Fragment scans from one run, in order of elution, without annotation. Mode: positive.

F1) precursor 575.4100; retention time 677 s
229.146 <11> | 347.236 <24> | 348.380 <4> | 439.301 <5> | 457.340 <100> |
458.278 <24> | 475.292 <11> | 557.426 <6>

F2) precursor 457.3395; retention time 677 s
147.170 <3> | 193.239 <4> | 211.211 <11> | 229.178 <29> | 230.245 <3> |
247.205 <4> | 311.270 <3> | 329.332 <22> | 330.327 <5> | 339.347 <15> |
340.286 <3> | 357.216 <19> | 421.323 <10> | 439.322 <100> | 440.279 <26>

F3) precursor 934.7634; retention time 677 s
671.424 <3> | 899.515 <30> | 900.591 <15> | 917.517 <100> | 918.474 <35>

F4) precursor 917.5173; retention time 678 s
443.333 <5> | 543.577 <4> | 671.585 <12> | 685.513 <4> | 771.645 <4> |
789.544 <4> | 799.497 <8> | 899.591 <100> | 900.655 <34>

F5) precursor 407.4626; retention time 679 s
360.394 <100> | 361.434 <28>

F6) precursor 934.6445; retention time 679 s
899.081 <4> | 899.722 <28> | 900.604 <13> | 917.512 <100> | 918.573 <38>

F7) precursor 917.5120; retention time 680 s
443.349 <4> | 671.493 <11> | 685.512 <3> | 771.697 <5> | 789.379 <3> |
799.500 <7> | 899.623 <100> | 900.598 <30>

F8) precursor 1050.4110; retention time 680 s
241.028 <35> | 326.882 <72> | 345.124 <27> | 384.147 <29> | 412.947 <65> |
431.132 <36> | 498.346 <31> | 499.010 <62> | 517.203 <55> | 584.958 <96> |
585.944 <16> | 603.224 <66> | 670.960 <100> | 672.057 <26> | 689.190 <44> |
756.988 <57> | 758.021 <26> | 775.145 <37> | 843.070 <43> | 844.162 <17> |
929.122 <23> | 947.173 <22> | 1013.577 <42> | 1014.724 <29> | 1015.752 <17> |
1031.448 <17> | 1033.334 <22> | 1047.744 <19>

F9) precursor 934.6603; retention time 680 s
671.462 <4> | 899.580 <31> | 900.709 <16> | 917.460 <100> | 918.464 <40>

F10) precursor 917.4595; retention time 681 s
443.361 <6> | 671.424 <12> | 672.591 <3> | 685.412 <3> | 771.488 <3> |
789.500 <4> | 799.562 <8> | 899.658 <100> | 900.680 <31>

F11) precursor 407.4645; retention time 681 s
360.317 <100> | 361.375 <27> | 362.419 <4>

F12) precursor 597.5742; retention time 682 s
277.271 <18> | 278.212 <7> | 309.373 <5> | 311.351 <6> | 338.408 <6> |
356.219 <6> | 369.378 <6> | 371.300 <7> | 391.728 <6> | 401.069 <8> |
451.393 <9> | 455.547 <8> | 480.491 <6> | 532.891 <5> | 535.162 <8> |
536.165 <7> | 537.518 <11> | 543.233 <7> | 559.878 <8> | 561.081 <9> |
562.740 <15> | 563.461 <8> | 577.463 <41> | 578.635 <51> | 579.593 <48> |
580.563 <45> | 581.529 <29> | 595.430 <100>

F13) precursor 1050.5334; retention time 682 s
240.847 <36> | 326.906 <71> | 345.155 <29> | 384.384 <13> | 412.817 <73> |
431.165 <43> | 498.261 <24> | 498.934 <69> | 499.918 <12> | 517.137 <49> |
584.939 <87> | 585.986 <20> | 603.140 <50> | 670.949 <100> | 672.104 <23> |
689.165 <34> | 690.289 <13> | 756.881 <71> | 757.959 <17> | 775.233 <21> |
843.013 <51> | 844.161 <15> | 928.885 <24> | 1013.610 <29> | 1014.819 <24> |
1031.530 <13> | 1033.031 <38> | 1034.314 <12>

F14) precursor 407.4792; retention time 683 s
360.386 <100>

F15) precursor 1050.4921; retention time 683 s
241.011 <32> | 326.860 <74> | 345.092 <27> | 412.804 <70> | 431.083 <43> |
498.116 <18> | 498.972 <68> | 499.896 <20> | 517.088 <48> | 584.412 <20> |
585.111 <90> | 603.254 <57> | 670.968 <100> | 672.053 <19> | 689.211 <39> |
756.431 <27> | 757.069 <48> | 757.953 <23> | 775.335 <21> | 842.971 <46> |
861.123 <16> | 928.617 <15> | 947.243 <19> | 1013.532 <24> | 1014.507 <20> |
1031.638 <24> | 1033.070 <27> | 1047.965 <15>

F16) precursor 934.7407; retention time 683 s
899.643 <29> | 900.584 <14> | 917.561 <100> | 918.548 <38>

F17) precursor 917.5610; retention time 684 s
443.364 <5> | 671.467 <13> | 685.461 <4> | 771.541 <5> | 789.493 <3> |
799.553 <7> | 899.615 <100> | 900.662 <35>

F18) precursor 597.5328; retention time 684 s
261.315 <11> | 277.232 <26> | 283.343 <10> | 311.284 <7> | 327.371 <7> |
368.455 <13> | 371.325 <16> | 387.421 <7> | 399.448 <9> | 421.513 <7> |
469.473 <11> | 499.121 <7> | 518.839 <7> | 527.457 <10> | 532.881 <9> |
535.305 <20> | 536.579 <11> | 537.456 <17> | 551.694 <6> | 553.471 <10> |
559.478 <9> | 561.480 <17> | 577.527 <48> | 578.638 <60> | 579.472 <76> |
580.391 <36> | 581.343 <39> | 595.516 <100>

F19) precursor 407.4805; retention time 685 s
360.415 <100> | 361.430 <23>

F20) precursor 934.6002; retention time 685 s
671.489 <4> | 899.638 <29> | 900.606 <17> | 917.410 <100> | 918.466 <39>

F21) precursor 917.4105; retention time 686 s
443.328 <6> | 457.404 <3> | 671.516 <12> | 672.413 <3> | 771.641 <5> |
789.450 <4> | 799.435 <7> | 899.627 <100> | 900.562 <33>

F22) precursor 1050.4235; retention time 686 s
240.872 <42> | 326.968 <81> | 345.167 <27> | 384.358 <14> | 412.978 <70> |
431.228 <38> | 498.878 <86> | 499.882 <17> | 517.243 <58> | 584.975 <100> |
586.054 <19> | 603.268 <56> | 604.294 <15> | 670.936 <92> | 672.031 <26> |
689.205 <33> | 757.012 <67> | 758.161 <16> | 775.133 <25> | 843.055 <30> |
844.092 <17> | 861.229 <17> | 929.026 <27> | 947.141 <15> | 1013.598 <23> |
1014.625 <20> | 1033.187 <32> | 1047.801 <15>

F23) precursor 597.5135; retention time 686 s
229.162 <1> | 259.170 <1> | 277.250 <8> | 283.288 <2> | 315.290 <2> |
327.828 <2> | 370.796 <2> | 372.222 <1> | 375.668 <2> | 399.285 <2> |
416.483 <2> | 535.501 <2> | 536.456 <4> | 537.464 <2> | 539.412 <3> |
549.317 <1> | 550.831 <3> | 559.785 <1> | 560.881 <2> | 561.644 <1> |
562.618 <1> | 577.432 <9> | 578.467 <9> | 579.518 <15> | 580.592 <9> |
581.450 <3> | 595.445 <25> | 597.517 <100>

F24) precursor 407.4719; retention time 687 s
360.351 <100> | 361.443 <24>

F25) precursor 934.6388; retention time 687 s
671.447 <3> | 899.598 <32> | 900.652 <16> | 915.328 <3> | 917.522 <100> |
918.553 <37>

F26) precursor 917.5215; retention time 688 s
443.454 <4> | 457.527 <3> | 571.331 <3> | 671.536 <11> | 789.479 <6> |
799.515 <7> | 899.581 <100> | 900.641 <28>

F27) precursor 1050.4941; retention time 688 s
240.951 <31> | 326.933 <72> | 338.411 <14> | 345.203 <26> | 384.361 <25> |
412.216 <18> | 412.901 <64> | 431.133 <41> | 498.890 <100> | 499.996 <14> |
517.126 <54> | 585.055 <93> | 603.208 <60> | 604.249 <17> | 670.405 <19> |
671.104 <80> | 672.220 <17> | 689.208 <34> | 757.083 <79> | 758.096 <15> |
775.337 <22> | 842.974 <54> | 861.097 <21> | 929.034 <29> | 1013.586 <25> |
1014.687 <29> | 1033.250 <30> | 1047.785 <16>

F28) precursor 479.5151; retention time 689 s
133.148 <43> | 177.153 <33> | 178.093 <3> | 221.252 <10> | 265.195 <10> |
283.224 <100> | 284.251 <12> | 285.311 <48> | 329.201 <29> | 330.283 <7> |
391.413 <14> | 435.476 <10> | 436.521 <3>

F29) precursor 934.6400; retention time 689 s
899.664 <28> | 900.584 <14> | 915.443 <4> | 917.551 <100> | 918.564 <36>

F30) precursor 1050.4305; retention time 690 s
240.914 <27> | 327.168 <51> | 345.202 <22> | 384.227 <12> | 385.326 <11> |
412.162 <15> | 413.007 <41> | 431.277 <29> | 498.920 <73> | 499.992 <12> |
517.339 <44> | 584.405 <23> | 585.044 <60> | 603.211 <43> | 671.050 <100> |
672.081 <17> | 689.133 <36> | 757.004 <50> | 757.996 <22> | 775.154 <16> |
843.170 <39> | 861.221 <13> | 928.952 <21> | 947.327 <18> | 1012.443 <12> |
1013.530 <17> | 1015.008 <21> | 1032.734 <15>

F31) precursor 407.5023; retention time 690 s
360.382 <100> | 361.410 <22> | 362.389 <4>

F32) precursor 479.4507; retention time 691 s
111.135 <4> | 177.156 <31> | 195.230 <3> | 221.158 <11> | 241.275 <3> |
265.275 <8> | 283.201 <100> | 285.347 <44> | 329.203 <27> | 330.320 <4> |
391.438 <13> | 435.484 <12>

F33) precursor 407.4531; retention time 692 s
360.407 <100> | 361.395 <27>

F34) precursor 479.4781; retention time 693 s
133.127 <42> | 177.210 <33> | 195.229 <4> | 221.188 <8> | 239.190 <4> |
265.245 <9> | 283.248 <100> | 284.258 <12> | 285.282 <52> | 329.216 <26> |
330.246 <7> | 435.451 <11> | 436.502 <3>

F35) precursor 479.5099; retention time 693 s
177.131 <36> | 195.103 <4> | 221.071 <9> | 239.186 <4> | 241.306 <4> |
265.266 <9> | 283.256 <100> | 284.351 <14> | 285.343 <44> | 329.273 <32> |
330.350 <7> | 391.347 <14> | 392.413 <4> | 421.421 <4> | 435.471 <11> |
443.154 <9> | 459.439 <5> | 461.347 <7> | 477.383 <11>

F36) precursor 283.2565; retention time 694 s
89.115 <61> | 133.142 <96> | 134.092 <7> | 177.142 <100> | 178.167 <8> |
221.142 <10> | 239.285 <15>

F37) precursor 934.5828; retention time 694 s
899.588 <31> | 900.602 <15> | 915.327 <9> | 917.414 <100> | 918.457 <37>

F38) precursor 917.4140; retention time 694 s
443.342 <6> | 543.552 <4> | 671.529 <14> | 771.410 <4> | 789.422 <5> |
799.363 <7> | 897.490 <5> | 899.565 <100> | 900.666 <32>

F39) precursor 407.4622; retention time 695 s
135.153 <14> | 189.133 <13> | 195.164 <6> | 211.254 <10> | 231.287 <8> |
249.280 <7> | 250.834 <23> | 260.266 <7> | 266.302 <17> | 269.248 <7> |
285.207 <7> | 307.286 <30> | 321.207 <13> | 335.316 <21> | 345.325 <9> |
349.325 <38> | 350.351 <7> | 352.307 <9> | 365.355 <11> | 371.453 <11> |
372.254 <9> | 387.272 <29> | 389.284 <58> | 390.348 <28> | 391.452 <19> |
405.303 <100>

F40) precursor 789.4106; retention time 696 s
315.271 <12> | 443.359 <39> | 444.465 <4> | 457.458 <37> | 458.494 <3> |
543.519 <39> | 544.531 <6> | 561.395 <7> | 671.457 <100> | 672.550 <17> |
685.518 <5> | 689.425 <8> | 771.575 <79> | 772.708 <15>

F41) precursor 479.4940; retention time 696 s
133.150 <37> | 195.086 <5> | 221.181 <8> | 239.166 <5> | 265.149 <8> |
283.268 <100> | 284.226 <15> | 285.226 <53> | 286.295 <12> | 329.284 <25> |
330.330 <6> | 391.463 <12> | 435.373 <13> | 436.464 <4> | 443.376 <10> |
459.556 <8> | 460.393 <5> | 461.273 <10> | 462.352 <5> | 463.351 <3> |
477.377 <11>

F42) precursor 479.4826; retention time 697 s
133.152 <38> | 177.097 <43> | 195.188 <5> | 221.250 <11> | 241.265 <4> |
265.259 <10> | 283.256 <100> | 284.239 <11> | 285.330 <50> | 329.247 <27> |
391.386 <13> | 435.527 <13>

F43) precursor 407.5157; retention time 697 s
360.372 <100>

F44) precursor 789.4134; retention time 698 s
315.311 <15> | 443.458 <38> | 457.394 <38> | 543.417 <38> | 544.421 <5> |
561.456 <7> | 671.538 <100> | 672.602 <13> | 685.491 <4> | 689.296 <9> |
771.524 <84> | 772.632 <14>

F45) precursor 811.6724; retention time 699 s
406.419 <12> | 425.079 <8> | 537.554 <16> | 551.581 <9> | 675.531 <28> |
676.665 <11> | 703.651 <12> | 704.875 <7> | 705.791 <18> | 706.667 <7> |
719.650 <12> | 722.678 <15> | 735.698 <16> | 736.599 <9> | 754.694 <6> |
763.837 <6> | 777.527 <9> | 778.734 <9> | 779.604 <33> | 780.636 <10> |
781.766 <15> | 782.784 <7> | 791.797 <17> | 792.554 <56> | 793.619 <53> |
794.655 <30> | 795.660 <15> | 809.733 <100>

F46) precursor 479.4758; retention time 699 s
111.109 <4> | 133.153 <41> | 177.174 <34> | 195.208 <4> | 197.245 <3> |
221.182 <12> | 239.221 <4> | 241.179 <6> | 265.276 <10> | 283.342 <100> |
284.262 <16> | 285.260 <56> | 286.269 <7> | 329.260 <31> | 330.286 <4> |
391.381 <20> | 419.386 <3> | 435.448 <11> | 443.327 <14> | 444.285 <4> |
459.479 <9> | 460.416 <7> | 461.271 <9> | 462.285 <3> | 463.394 <6> |
477.431 <12>

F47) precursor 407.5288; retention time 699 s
360.418 <100> | 361.377 <25>

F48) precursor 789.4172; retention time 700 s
315.351 <12> | 347.371 <5> | 439.382 <3> | 443.402 <33> | 444.526 <3> |
457.355 <38> | 543.402 <41> | 561.430 <7> | 671.503 <100> | 672.598 <9> |
685.605 <6> | 689.500 <6> | 771.520 <77> | 772.602 <8>

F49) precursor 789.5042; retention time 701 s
406.418 <100> | 443.399 <5> | 457.360 <4> | 543.502 <5> | 671.464 <11> |
672.581 <4> | 771.636 <12> | 772.645 <4> | 787.587 <3>

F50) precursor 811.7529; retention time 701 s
368.359 <9> | 425.356 <5> | 426.450 <5> | 427.418 <5> | 537.634 <7> |
585.786 <6> | 675.674 <15> | 676.679 <10> | 705.640 <16> | 706.731 <8> |
719.594 <16> | 720.645 <6> | 721.741 <16> | 722.812 <6> | 735.794 <20> |
736.725 <6> | 775.532 <7> | 777.489 <8> | 778.547 <5> | 779.782 <28> |
780.826 <17> | 781.805 <15> | 791.734 <14> | 792.629 <60> | 793.689 <52> |
794.531 <18> | 795.540 <17> | 809.607 <100>

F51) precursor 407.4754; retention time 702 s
360.421 <100> | 361.406 <23> | 362.362 <3>

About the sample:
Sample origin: Halalkaliarchaeum desulfuricum
Acquired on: LTQ XL
Material: archaeal biomass lipid extract
Setting: hypersaline lake isolate
Title: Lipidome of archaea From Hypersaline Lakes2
